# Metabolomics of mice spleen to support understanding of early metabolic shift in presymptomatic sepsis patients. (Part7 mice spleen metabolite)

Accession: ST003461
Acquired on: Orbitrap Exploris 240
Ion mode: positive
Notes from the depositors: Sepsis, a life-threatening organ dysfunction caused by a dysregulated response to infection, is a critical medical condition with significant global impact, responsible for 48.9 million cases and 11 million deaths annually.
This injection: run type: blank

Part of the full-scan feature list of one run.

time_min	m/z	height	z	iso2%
10.11	301.238	7.1e4	-	-
10.11	300.290	6.0e4	-	-
10.12	87.085	2.3e5	-	-
10.12	209.190	1.2e5	-	-
10.12	131.070	7.0e4	-	-
10.12	84.044	6.6e4	-	-
10.13	360.362	2.0e5	-	-
10.13	804.490	8.6e4	-	-
10.13	239.200	7.3e4	-	-
10.13	517.778	6.6e4	-	-
10.13	313.310	6.1e4	-	-
10.13	133.960	6.0e4	-	-
10.13	166.086	5.5e4	-	-
10.14	361.222	6.6e4	-	-
10.14	268.227	5.7e4	-	-
10.14	332.290	5.2e4	-	-
10.15	102.055	6.2e4	-	-
10.15	455.288	6.1e4	-	-
10.16	250.214	1.6e5	-	-
10.16	528.767	7.4e4	-	-
10.16	235.206	7.0e4	-	-
10.16	556.442	6.4e4	-	-
10.17	319.284	7.3e4	-	-
10.17	185.154	7.2e4	-	-
10.17	564.359	6.8e4	-	-
10.17	206.988	6.4e4	-	-
10.17	477.803	6.1e4	-	-
10.17	469.329	6.0e4	-	-
10.17	230.890	6.0e4	-	-
10.18	321.240	1.4e5	-	-
10.18	623.387	7.3e4	-	-
10.18	632.277	6.0e4	-	-
10.18	139.075	5.9e4	-	-
10.18	163.075	5.9e4	-	-
10.20	440.870	5.5e4	-	-
10.20	253.946	5.3e4	-	-
10.21	285.298	8.1e4	-	-
10.21	593.442	8.1e4	-	-
10.21	423.275	7.8e4	-	-
10.21	98.079	7.5e4	-	-
10.21	177.956	7.0e4	-	-
10.21	446.802	6.0e4	-	-
10.22	527.904	1.2e5	-	-
10.22	387.322	1.1e5	-	-
10.22	143.070	7.8e4	-	-
10.22	127.075	6.6e4	-	-
10.22	365.303	6.5e4	-	-
10.22	631.895	6.4e4	-	-
10.23	542.426	9.8e4	-	-
10.23	213.185	8.4e4	-	-
10.23	199.133	7.7e4	-	-
10.23	431.777	6.3e4	-	-
10.24	383.246	9.1e4	-	-
10.24	601.375	6.6e4	-	-
10.24	672.411	6.3e4	-	-
10.25	303.289	1.6e5	-	-
10.25	283.225	8.2e4	-	-
10.25	649.303	8.1e4	-	-
10.25	400.273	7.9e4	-	-
10.25	716.437	7.9e4	-	-
10.25	440.268	7.8e4	-	-
10.25	70.073	7.6e4	-	-
10.25	495.224	7.5e4	-	-
10.25	300.290	6.9e4	-	-
10.25	358.241	6.0e4	-	-
10.25	175.036	5.5e4	-	-
10.25	329.159	5.2e4	-	-
10.26	320.316	2.5e5	-	-
10.26	454.374	1.0e5	-	-
10.26	548.452	8.7e4	-	-
10.26	254.248	7.3e4	-	-
10.27	527.403	1.7e5	-	-
10.27	394.215	1.4e5	-	-
10.27	410.347	1.1e5	-	-
10.27	401.128	9.4e4	-	-
10.27	137.096	9.3e4	-	-
10.27	587.868	7.8e4	-	-
10.28	385.154	4.2e5	1	-
10.28	305.269	1.5e5	-	-
10.28	109.065	9.0e4	-	-
10.28	281.210	8.3e4	-	-
10.28	352.246	7.8e4	-	-
10.28	154.123	7.3e4	-	-
10.28	337.272	6.9e4	-	-
10.28	318.264	6.6e4	-	-
10.28	326.269	6.5e4	-	-
10.28	366.321	6.4e4	-	-
10.29	283.263	3.8e5	-	-
10.29	325.235	1.5e5	-	-
10.29	311.295	1.5e5	-	-
10.29	199.126	7.8e4	-	-
10.29	207.159	6.0e4	-	-
10.29	256.300	5.6e4	-	-
10.31	135.080	9.7e4	-	-
10.31	579.362	8.5e4	-	-
10.31	278.247	8.2e4	-	-
10.31	479.371	7.7e4	-	-
10.31	197.117	7.5e4	-	-
10.31	326.147	6.8e4	-	-
10.31	93.070	6.7e4	-	-
10.32	111.080	8.0e4	-	-
10.32	354.270	8.0e4	-	-
10.32	139.075	6.9e4	-	-
10.32	67.054	6.6e4	-	-
10.32	556.442	6.2e4	-	-
10.32	196.126	5.7e4	-	-
10.33	631.392	1.1e5	-	-
10.33	399.271	9.9e4	-	-
10.33	207.174	7.8e4	-	-
10.33	284.267	7.4e4	-	-
10.33	434.852	7.0e4	-	-
10.33	88.022	6.7e4	-	-
10.33	163.075	6.5e4	-	-
10.33	200.165	6.2e4	-	-
10.33	414.270	6.0e4	-	-
10.33	193.159	5.9e4	-	-
10.34	546.400	6.4e4	-	-
10.34	481.817	6.2e4	-	-
10.34	313.310	6.1e4	-	-
10.35	265.253	8.6e4	-	-
10.35	319.284	6.3e4	-	-
10.35	135.102	6.2e4	-	-
10.35	172.170	6.0e4	-	-
10.36	230.183	7.3e4	-	-
10.36	309.241	7.3e4	-	-
10.36	397.272	6.2e4	-	-
10.37	153.127	6.6e4	-	-
10.37	133.959	6.6e4	-	-
10.37	469.329	5.6e4	-	-
10.37	158.118	5.0e4	-	-
10.38	127.112	1.2e5	-	-
10.38	268.227	6.1e4	-	-
10.39	190.988	7.4e4	-	-
10.39	177.956	6.6e4	-	-
10.39	365.303	6.5e4	-	-
10.40	85.101	7.9e4	-	-
10.41	463.342	9.5e4	-	-
10.41	291.195	8.2e4	-	-
10.43	369.384	6.3e4	-	-
10.44	441.329	1.1e5	-	-
10.44	701.409	1.1e5	-	-
10.44	609.881	8.2e4	-	-
10.44	152.969	7.5e4	-	-
10.44	361.222	7.1e4	-	-
10.44	237.185	6.8e4	-	-
10.44	469.296	6.5e4	-	-
10.44	479.371	6.4e4	-	-
10.44	181.987	5.5e4	-	-
10.45	487.210	2.3e5	-	-
10.45	347.315	1.7e5	-	-
10.45	278.247	1.0e5	-	-
10.45	331.188	6.5e4	-	-
10.45	206.988	6.0e4	-	-
10.46	444.299	3.8e5	1	-
10.46	449.254	3.3e5	-	-
10.46	88.087	5.5e4	-	-
10.46	93.070	5.3e4	-	-
10.47	371.101	2.9e5	1	-
10.47	601.374	5.9e4	-	-
10.47	180.102	5.4e4	-	-
10.48	776.573	1.1e5	-	-
10.48	820.599	6.8e4	-	-
10.48	287.269	6.4e4	-	-
10.49	505.390	1.5e5	2	-
10.50	733.551	8.6e4	-	-
10.50	131.070	7.6e4	-	-
10.50	207.159	6.5e4	-	-
10.50	507.793	5.7e4	-	-
10.51	228.232	4.4e5	-	-
10.51	177.956	7.3e4	-	-
10.51	347.125	6.6e4	-	-
10.51	315.253	6.1e4	-	-
10.52	314.269	1.5e5	-	-
10.52	415.211	7.9e4	-	-
10.52	84.044	7.8e4	-	-
10.52	103.075	7.5e4	-	-
10.52	246.178	7.3e4	-	-
10.52	653.407	5.8e4	-	-
10.52	397.271	5.8e4	-	-
10.53	689.524	1.0e5	-	-
10.53	760.464	9.2e4	-	-
10.53	495.224	8.5e4	-	-
10.53	446.802	7.0e4	-	-
10.53	285.298	7.0e4	-	-
10.53	343.296	6.4e4	-	-
10.53	70.073	5.7e4	-	-
10.53	522.753	5.5e4	-	-
10.55	645.499	1.5e5	-	-
10.55	565.855	1.0e5	-	-
10.55	313.310	8.6e4	-	-
10.55	608.385	8.5e4	-	-
10.55	119.086	6.6e4	-	-
10.56	279.232	1.6e5	-	-
10.56	213.185	8.5e4	-	-
10.56	237.185	6.6e4	-	-
10.56	593.442	5.9e4	-	-
10.57	267.231	7.9e4	-	-
10.57	261.221	7.3e4	-	-
10.57	133.959	6.9e4	-	-
10.57	127.075	6.8e4	-	-
10.57	172.170	6.6e4	-	-
10.57	230.183	5.4e4	-	-
10.58	115.039	1.4e5	-	-
10.58	391.342	1.2e5	-	-
10.58	679.341	6.6e4	-	-
10.58	532.710	6.5e4	-	-
10.58	168.102	6.4e4	-	-
10.58	114.055	5.8e4	-	-
10.59	600.468	4.5e5	-	-
10.59	515.262	3.4e5	1	-
10.59	493.281	3.0e5	-	-
10.59	362.212	1.7e5	-	-
10.59	531.237	1.4e5	-	-
10.59	106.086	7.9e4	-	-
10.59	394.316	7.3e4	-	-
10.60	379.238	4.5e5	1	-
10.60	250.086	3.0e5	-	-
10.60	241.216	2.0e5	-	-
10.60	384.193	1.2e5	-	-
10.60	125.032	9.1e4	-	-
10.60	97.101	8.9e4	-	-
10.60	413.324	8.0e4	-	-
10.60	402.358	6.9e4	-	-
10.60	223.206	6.8e4	-	-
10.60	153.127	6.5e4	-	-
10.60	187.096	5.7e4	-	-
10.61	135.080	1.1e5	-	-
10.61	520.333	9.0e4	-	-
10.61	148.097	6.1e4	-	-
10.61	637.468	6.0e4	-	-
10.61	477.803	5.7e4	-	-
10.62	572.453	9.3e4	-	-
10.62	89.085	8.2e4	-	-
10.62	481.890	6.9e4	-	-
10.63	188.128	2.9e5	-	-
10.63	87.084	2.0e5	-	-
10.63	187.133	1.2e5	-	-
10.63	361.306	1.1e5	-	-
10.63	88.022	8.6e4	-	-
10.63	249.206	6.7e4	-	-
10.63	242.248	6.2e4	-	-
10.63	328.321	5.7e4	-	-
10.63	313.177	5.7e4	-	-
10.64	173.117	2.5e5	-	-
10.64	352.246	1.2e5	-	-
10.64	771.476	1.1e5	2	-
10.64	543.842	1.0e5	-	-
10.64	142.123	9.3e4	-	-
10.64	67.054	7.1e4	-	-
10.64	150.112	6.5e4	-	-
10.64	601.374	6.3e4	-	-
10.64	281.210	4.9e4	-	-
10.66	341.209	1.1e5	-	-
10.66	548.452	7.4e4	-	-
10.66	199.133	7.4e4	-	-
10.66	558.403	7.2e4	-	-
10.66	135.102	6.7e4	-	-
10.66	820.599	5.7e4	-	-
10.66	143.107	5.6e4	-	-
10.67	380.337	1.3e5	-	-
10.67	363.311	8.5e4	-	-
10.67	318.264	8.1e4	-	-
10.67	397.272	7.4e4	-	-
10.67	154.123	7.1e4	-	-
10.67	309.241	7.1e4	-	-
10.67	434.852	6.5e4	-	-
10.68	749.463	1.8e5	2	-
10.68	619.528	7.5e4	-	-
10.68	503.799	5.8e4	-	-
10.68	132.102	5.2e4	-	-
10.69	732.547	1.9e5	1	-
10.69	565.855	8.0e4	-	-
10.69	608.385	6.3e4	-	-
10.69	158.118	5.7e4	-	-
10.70	727.450	1.8e5	2	-
10.70	557.348	9.6e4	-	-
10.70	86.060	8.9e4	-	-
10.70	491.309	8.4e4	-	-
10.70	657.586	7.3e4	-	-
10.70	331.889	6.4e4	-	-
10.70	268.227	5.5e4	-	-
10.71	261.221	1.9e5	-	-
10.71	457.350	1.3e5	-	-
10.71	183.138	8.3e4	-	-
10.71	144.983	7.9e4	-	-
10.71	479.371	7.8e4	-	-
10.71	225.185	7.8e4	-	-
10.71	257.248	7.7e4	-	-
10.71	163.075	7.6e4	-	-
10.71	193.159	6.7e4	-	-
10.71	287.269	5.8e4	-	-
10.71	206.988	5.6e4	-	-
10.72	688.521	2.9e5	1	-
10.72	401.338	1.7e5	-	-
10.72	559.289	1.2e5	-	-
10.72	507.793	8.4e4	-	-
10.72	653.406	8.0e4	-	-
10.72	587.868	7.5e4	-	-
10.72	518.812	6.7e4	-	-
10.72	609.882	6.1e4	-	-
10.72	469.329	5.7e4	-	-
10.73	705.437	3.0e5	2	-
10.73	481.817	6.3e4	-	-
10.74	804.489	7.2e4	-	-
10.74	300.290	7.2e4	-	-
10.74	192.008	6.0e4	-	-
10.75	644.494	3.9e5	-	-
10.75	469.296	7.8e4	-	-
10.75	89.964	6.9e4	-	-
10.75	172.170	6.5e4	-	-
10.76	683.424	3.7e5	2	-
10.76	601.471	1.8e5	-	-
10.76	423.275	8.6e4	-	-
10.76	445.288	6.9e4	-	-
10.76	193.143	6.8e4	-	-
10.76	492.364	6.5e4	-	-
10.76	114.055	6.0e4	-	-
10.78	315.134	7.5e4	-	-
10.78	684.203	6.9e4	-	-
10.79	483.377	1.2e5	-	-
10.79	119.086	7.2e4	-	-
10.79	129.048	5.9e4	-	-
10.79	253.946	5.3e4	-	-
10.80	557.445	1.9e5	-	-
10.80	548.452	9.1e4	-	-
10.80	143.070	7.4e4	-	-
10.80	230.183	6.2e4	-	-
10.81	111.080	8.8e4	-	-
10.81	517.778	8.0e4	-	-
10.81	529.383	8.0e4	-	-
10.81	135.102	6.8e4	-	-
10.81	184.144	5.6e4	-	-
10.82	601.375	7.8e4	-	-
10.82	246.178	6.7e4	-	-
10.82	481.890	6.5e4	-	-
10.83	576.378	3.9e5	1	-
10.83	368.425	3.3e5	-	-
10.83	513.419	2.1e5	-	-
10.83	507.369	1.3e5	-	-
10.83	141.001	5.2e4	-	-
10.84	336.326	3.4e5	1	-
10.84	358.308	1.2e5	-	-
10.84	271.190	5.9e4	-	-
10.85	469.393	1.4e5	-	-
10.85	152.969	7.6e4	-	-
10.85	804.489	7.4e4	-	-
10.86	485.356	1.4e5	-	-
10.86	369.428	1.1e5	-	-
10.86	70.073	8.1e4	-	-
10.86	579.362	7.8e4	-	-
10.86	267.231	7.6e4	-	-
10.86	716.437	6.8e4	-	-
10.87	424.363	4.1e5	-	-
10.87	75.811	7.1e4	-	-
10.87	229.143	6.4e4	-	-
10.87	233.174	6.2e4	-	-
10.87	215.126	5.9e4	-	-
10.89	463.343	1.7e5	-	-
10.89	363.311	9.0e4	-	-
10.89	361.222	7.0e4	-	-
10.90	543.842	9.3e4	-	-
10.90	580.416	9.1e4	-	-
10.90	244.227	7.2e4	-	-
10.91	461.363	9.1e4	-	-
10.91	313.310	6.2e4	-	-
10.92	699.267	2.9e5	-	-
10.92	441.330	1.9e5	2	-
10.92	197.154	9.0e4	-	-
10.92	291.232	8.9e4	-	-
10.92	350.947	8.8e4	-	-
10.92	587.868	8.5e4	-	-
10.92	213.185	8.4e4	-	-
10.92	558.403	7.8e4	-	-
10.92	702.536	7.3e4	-	-
10.92	422.311	6.7e4	-	-
10.92	230.890	6.0e4	-	-
10.92	326.147	5.7e4	-	-
10.93	620.404	2.4e5	1	-
10.93	419.818	8.1e4	-	-
10.94	540.447	4.3e5	1	-
10.94	820.600	1.2e5	-	-
10.94	285.298	9.3e4	-	-
10.94	629.466	7.6e4	-	-
10.94	192.008	6.7e4	-	-
10.95	421.340	1.2e5	-	-
10.95	365.303	9.7e4	-	-
10.95	255.158	8.4e4	-	-
10.95	143.070	7.7e4	-	-
10.95	481.817	7.6e4	-	-
10.95	313.178	6.5e4	-	-
10.96	776.573	2.0e5	-	-
10.96	536.390	1.2e5	-	-
10.96	467.875	9.7e4	-	-
10.96	113.096	7.6e4	-	-
10.96	177.956	7.6e4	-	-
10.96	507.794	7.3e4	-	-
10.96	103.075	7.1e4	-	-
10.96	103.050	6.4e4	-	-
10.96	653.407	6.1e4	-	-
10.97	584.437	2.6e5	1	-
